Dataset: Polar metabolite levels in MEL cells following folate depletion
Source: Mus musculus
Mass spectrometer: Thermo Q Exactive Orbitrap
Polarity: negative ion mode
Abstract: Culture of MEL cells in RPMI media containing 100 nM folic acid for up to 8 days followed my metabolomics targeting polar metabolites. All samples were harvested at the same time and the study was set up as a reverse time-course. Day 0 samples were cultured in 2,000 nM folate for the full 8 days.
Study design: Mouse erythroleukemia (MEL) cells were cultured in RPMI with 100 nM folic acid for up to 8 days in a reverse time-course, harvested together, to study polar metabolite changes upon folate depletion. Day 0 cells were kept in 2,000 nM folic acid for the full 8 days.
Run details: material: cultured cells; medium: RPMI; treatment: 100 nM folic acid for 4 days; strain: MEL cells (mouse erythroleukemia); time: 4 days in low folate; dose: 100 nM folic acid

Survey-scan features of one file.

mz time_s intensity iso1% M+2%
195.030 130 2.2e5 - -
215.111 130 1.7e5 - -
285.127 130 1.2e5 - -
279.082 130 1.2e5 - -
152.535 130 1.0e5 - -
201.114 130 9.8e4 - -
159.085 130 7.5e4 - -
269.177 130 6.4e4 - -
526.261 130 5.9e4 - -
263.129 130 5.2e4 - -
170.029 130 4.2e4 - -
258.172 130 4.0e4 - -
111.045 132 4.5e5 - -
157.088 132 4.5e5 - -
127.077 132 3.1e5 - -
344.037 132 2.2e5 - -
183.103 132 1.8e5 - -
159.103 132 1.8e5 - -
229.156 132 1.6e5 - -
145.087 132 1.5e5 - -
199.098 132 1.5e5 - -
215.093 132 1.3e5 - -
227.093 132 1.2e5 - -
243.088 132 1.1e5 - -
192.043 132 9.7e4 - -
487.651 132 9.1e4 - -
372.158 132 8.8e4 - -
213.078 132 8.5e4 - -
255.161 132 8.4e4 - -
501.667 132 8.2e4 - -
376.227 132 6.8e4 - -
165.093 132 6.4e4 - -
229.109 132 6.1e4 - -
152.072 132 5.7e4 - -
215.129 132 5.4e4 - -
167.072 132 5.2e4 - -
183.005 132 5.1e4 - -
243.125 132 4.6e4 - -
226.109 132 4.6e4 - -
197.082 132 4.5e4 - -
210.114 132 3.9e4 - -
78.959 132 3.8e4 - -
297.135 132 3.7e4 - -
959.530 132 3.4e4 - -
241.145 133 4.4e5 13 -
207.013 133 3.9e5 13 -
381.125 133 1.6e5 - -
173.119 133 1.5e5 - -
216.071 133 1.3e5 - -
149.061 133 1.3e5 - -
169.088 133 1.1e5 - -
236.093 133 9.5e4 - -
261.125 133 8.7e4 - -
194.083 133 6.2e4 - -
261.135 133 6.1e4 - -
259.119 133 2.9e4 - -
202.109 134 4.5e5 - -
120.973 134 6.0e4 - -
448.214 134 5.7e4 - -
228.016 136 3.9e4 - -
125.901 137 3.6e4 - -
182.046 137 3.0e4 - -
193.109 139 1.0e5 - -
135.046 139 8.2e4 - -
93.035 139 7.9e4 - -
201.077 139 6.5e4 - -
146.025 139 6.0e4 - -
114.936 139 5.9e4 - -
737.501 140 3.1e4 - -
143.916 140 2.6e4 - -
105.056 142 4.0e4 - -
871.662 142 2.7e4 - -
199.062 143 5.5e4 - -
189.077 143 3.3e4 - -
223.603 143 3.1e4 - -
129.051 143 2.8e4 - -
213.964 146 2.7e5 - -
199.008 146 1.3e5 - -
215.960 146 2.7e4 - -
203.003 148 1.6e5 - -
808.605 148 3.6e4 - -
180.016 148 3.1e4 - -
225.161 148 2.6e4 - -
381.205 148 2.5e4 - -
701.538 148 2.5e4 - -
168.031 149 3.3e4 - -
195.067 149 3.1e4 - -
454.319 150 7.1e4 28 -
172.098 150 5.2e4 - -
323.151 150 3.3e4 - -
210.049 150 3.2e4 - -
252.074 150 3.0e4 - -
959.530 150 2.5e4 - -
127.004 150 2.5e4 - -
149.001 152 4.7e5 - -
151.040 152 2.7e5 - -
138.020 152 1.1e5 - -
172.992 152 7.9e4 - -
179.012 152 6.5e4 - -
113.061 152 5.2e4 - -
172.016 152 4.2e4 - -
164.036 152 3.1e4 - -
214.072 152 3.1e4 - -
166.015 152 2.6e4 - -
137.025 153 5.6e4 - -
180.034 153 5.1e4 - -
202.055 153 4.9e4 - -
208.935 153 2.8e4 - -
86.025 153 2.6e4 - -
113.000 155 4.0e4 - -
171.013 156 5.2e5 - -
74.991 156 1.4e5 - -
241.073 156 5.3e4 - -
118.958 156 5.2e4 - -
279.125 156 2.6e4 - -
92.022 158 2.1e5 - -
247.065 158 5.4e4 - -
93.002 158 3.9e4 - -
245.104 158 3.5e4 - -
141.056 158 3.2e4 - -
250.146 158 3.1e4 - -
874.680 158 3.0e4 - -
138.056 158 2.8e4 - -
131.072 159 1.6e5 - -
229.145 159 2.6e4 - -
101.989 159 2.6e4 - -
206.083 161 4.7e4 - -
159.030 161 3.9e4 - -
242.149 161 2.6e4 - -
173.082 162 4.9e4 - -
310.176 162 2.8e4 - -
203.093 162 2.6e4 - -
109.030 162 2.5e4 - -
371.061 164 3.1e5 20 -
83.014 164 2.8e5 - -
149.082 164 4.9e4 - -
154.037 164 3.4e4 - -
112.004 164 2.7e4 - -
134.048 165 5.2e5 - -
181.992 165 6.9e4 - -
227.141 165 6.6e4 - -
296.083 165 5.9e4 - -
355.066 165 4.1e4 - -
289.094 167 1.4e5 - -
241.120 167 2.7e4 - -
204.052 168 3.5e5 8 -
356.173 168 5.8e4 - -
220.066 168 5.1e4 - -
192.067 168 5.0e4 - -
160.044 168 4.0e4 - -
211.062 168 3.8e4 - -
297.172 168 2.8e4 - -
128.072 168 2.7e4 - -
146.046 168 2.6e4 - -
115.040 169 3.6e5 6 -
232.925 169 3.6e5 - -
233.104 169 2.3e5 - -
154.948 169 1.3e5 - -
310.903 169 1.2e5 - -
72.009 169 1.1e5 - -
145.051 169 1.0e5 - -
370.870 169 1.0e5 - -
194.940 169 1.0e5 - -
157.051 169 9.7e4 - -
102.020 169 5.2e4 - -
233.925 169 4.9e4 - -
292.892 169 4.8e4 - -
206.013 169 4.8e4 - -
240.029 169 4.6e4 - -
229.072 169 3.0e4 - -
160.970 169 3.0e4 - -
129.067 169 2.5e4 - -
84.009 171 3.2e5 - -
171.067 171 2.0e5 - -
135.051 171 4.4e4 - -
174.041 171 2.7e4 - -
174.955 174 5.8e4 - -
267.048 174 4.8e4 - -
293.152 174 3.4e4 - -
205.109 174 2.4e4 - -
254.907 175 3.5e4 - -
156.952 175 3.2e4 - -
141.020 175 2.6e4 - -
188.987 177 6.6e4 - -
156.067 177 5.2e4 - -
127.052 177 3.3e4 - -
126.002 177 3.2e4 - -
137.987 178 4.4e4 - -
460.332 178 4.1e4 - -
235.954 178 3.1e4 - -
193.088 178 2.5e4 - -
125.036 180 7.3e4 - -
188.093 180 5.4e4 - -
85.066 180 4.8e4 - -
780.580 180 3.5e4 - -
385.094 180 2.7e4 - -
190.055 181 3.0e5 - -
448.214 181 5.6e4 - -
257.079 181 4.4e4 - -
108.996 181 4.0e4 - -
273.092 183 9.0e4 - -
227.130 183 6.1e4 - -
185.040 183 4.0e4 - -
99.045 183 3.5e4 - -
185.046 183 2.8e4 - -
157.015 184 3.3e4 - -
100.946 186 9.1e4 - -
158.083 186 8.3e4 - -
292.047 186 3.4e4 - -
460.177 186 3.0e4 - -
149.028 186 2.8e4 - -
98.949 187 2.3e5 - -
105.056 187 7.6e4 - -
174.017 187 6.3e4 - -
146.966 187 6.0e4 - -
223.603 187 4.2e4 - -
194.906 189 2.7e5 - -
95.986 189 3.1e4 - -
133.992 189 2.7e4 - -
221.104 189 2.5e4 - -
375.032 190 8.0e4 - -
250.948 190 6.3e4 - -
161.046 191 3.6e5 8 -
186.114 191 6.4e4 - -
173.046 191 3.3e4 - -
353.027 191 2.9e4 - -
162.903 191 2.7e4 - -
180.016 191 2.6e4 - -
317.116 193 3.7e4 - -
127.030 194 4.0e5 - -
176.021 194 1.4e5 26 -
131.035 194 1.2e5 - -
201.125 194 5.2e4 - -
215.013 194 3.6e4 - -
82.954 194 3.2e4 - -
170.102 194 3.0e4 - -
86.025 194 3.0e4 - -
128.036 196 4.4e5 - -
205.036 196 3.3e5 10 -
162.961 196 4.7e4 - -
212.166 196 2.6e4 - -
146.028 197 6.1e4 - -
321.212 199 5.4e4 - -
219.940 199 3.1e4 - -
176.039 200 3.2e5 8 -
130.015 200 2.2e5 - -
229.039 200 2.8e4 - -
321.114 200 2.7e4 - -
241.109 200 2.6e4 - -
142.999 200 2.6e4 - -
184.968 202 8.0e4 - -
257.031 203 1.6e5 - -
152.987 203 2.7e4 - -
251.129 203 2.6e4 - -
280.237 203 2.5e4 - -
209.031 205 2.9e4 - -
193.088 205 2.7e4 - -
125.025 205 2.6e4 - -
117.056 206 2.2e5 - -
188.940 206 2.2e5 - -
130.932 206 1.3e5 - -
94.978 206 1.0e5 - -
132.930 206 5.9e4 - -
238.073 206 5.7e4 - -
162.013 206 3.0e4 - -
114.937 208 1.5e5 - -
151.052 209 3.1e4 - -
276.019 209 2.8e4 - -
135.057 209 2.7e4 - -
220.029 211 7.7e4 - -
187.062 211 6.5e4 - -
81.046 211 3.0e4 - -
145.051 212 2.0e5 - -
392.121 212 1.0e5 - -
195.906 212 5.2e4 - -
220.179 212 3.9e4 - -
169.000 212 3.8e4 - -
200.174 212 2.7e4 - -
116.929 213 4.9e5 - -
96.978 213 4.4e5 - -
109.942 213 4.6e4 - -
183.067 213 4.3e4 - -
94.950 213 3.5e4 - -
539.244 213 3.3e4 - -
310.177 213 3.0e4 - -
129.024 213 3.0e4 - -
336.871 213 2.6e4 - -
255.089 215 3.1e5 - -
98.025 215 1.9e5 - -
265.024 215 4.3e4 - -
213.150 215 3.8e4 - -
146.046 215 3.2e4 - -
126.056 215 2.8e4 - -
220.084 215 2.6e4 - -
553.260 215 2.6e4 - -
263.045 216 4.1e5 - -
281.090 216 1.4e5 - -
168.051 216 6.5e4 - -
132.868 216 4.4e4 - -
212.021 216 3.7e4 - -
401.085 216 3.6e4 - -
184.062 216 3.6e4 - -
201.029 216 3.1e4 - -
310.878 216 3.0e4 - -
148.953 216 2.9e4 - -
277.120 216 2.9e4 - -
165.056 216 2.9e4 - -
326.994 216 2.8e4 - -
291.161 216 2.6e4 - -
99.009 218 3.9e5 - -
265.042 218 1.4e5 - -
137.036 218 1.2e5 - -
147.067 218 1.0e5 - -
228.932 218 8.2e4 - -
143.035 218 7.4e4 - -
113.036 218 7.2e4 - -
289.043 218 6.2e4 - -
231.136 218 5.4e4 - -
268.047 218 5.4e4 - -
112.017 218 4.3e4 - -
125.901 218 3.8e4 - -
203.020 218 2.8e4 - -
153.067 218 2.7e4 - -
409.020 218 2.6e4 - -
249.050 219 2.8e5 12 -
311.051 219 1.1e5 - -
170.997 219 9.2e4 - -
138.056 219 5.5e4 - -
190.049 219 3.7e4 - -
175.062 219 3.1e4 - -
145.984 219 2.6e4 - -
256.093 221 4.1e4 - -
264.048 221 3.8e4 - -
293.040 221 3.5e4 - -
244.048 221 3.2e4 - -
204.034 221 3.1e4 - -
237.150 221 2.6e4 - -
159.067 222 1.7e5 - -
150.056 222 1.2e5 - -
144.067 222 4.5e4 - -
342.168 222 3.7e4 - -
191.083 224 1.7e5 13 -
156.944 224 6.2e4 - -
360.889 224 3.4e4 - -
349.243 225 4.7e4 - -
166.015 225 2.5e4 - -
166.051 227 1.8e5 18 -
168.082 227 6.1e4 - -
130.015 227 3.2e4 - -
289.094 227 3.1e4 - -
200.942 227 2.8e4 - -
194.046 227 2.7e4 - -
268.237 227 2.7e4 - -
281.177 227 2.6e4 - -
177.023 228 1.3e5 - -
129.024 228 4.4e4 - -
260.929 228 3.6e4 - -
834.627 228 2.5e4 - -
192.034 230 2.1e5 - -
239.079 230 1.6e5 - -
133.992 230 1.2e5 - -
125.036 230 7.8e4 - -
213.012 230 4.9e4 - -
125.900 230 4.2e4 - -
127.040 230 3.7e4 - -
125.047 230 3.2e4 - -
128.045 230 3.0e4 - -
98.949 230 2.9e4 - -
174.078 230 2.7e4 - -
139.938 230 2.5e4 - -
251.104 231 2.6e4 - -
232.925 233 3.5e5 - -
310.903 233 1.3e5 - -
233.925 233 6.3e4 - -
164.036 233 3.2e4 - -
133.015 234 6.0e4 - -
128.036 235 4.0e5 - -
185.010 235 1.2e5 - -
134.973 235 5.1e4 - -
123.057 237 4.8e4 - -
94.957 237 3.0e4 - -
302.137 237 3.0e4 - -
261.056 237 2.7e4 - -
96.978 238 4.5e5 - -
191.108 238 3.8e4 - -
272.884 238 3.7e4 - -
280.904 238 2.9e4 - -
164.021 238 2.6e4 - -
204.067 240 1.1e5 - -
220.937 240 8.0e4 - -
462.193 240 5.8e4 - -
206.950 240 4.7e4 - -
162.024 240 4.2e4 - -
129.025 240 4.0e4 - -
154.051 240 2.7e4 - -
95.986 240 2.7e4 - -
238.010 240 2.5e4 - -
117.020 241 4.9e5 - -
155.072 241 1.0e5 - -
272.126 241 6.8e4 - -
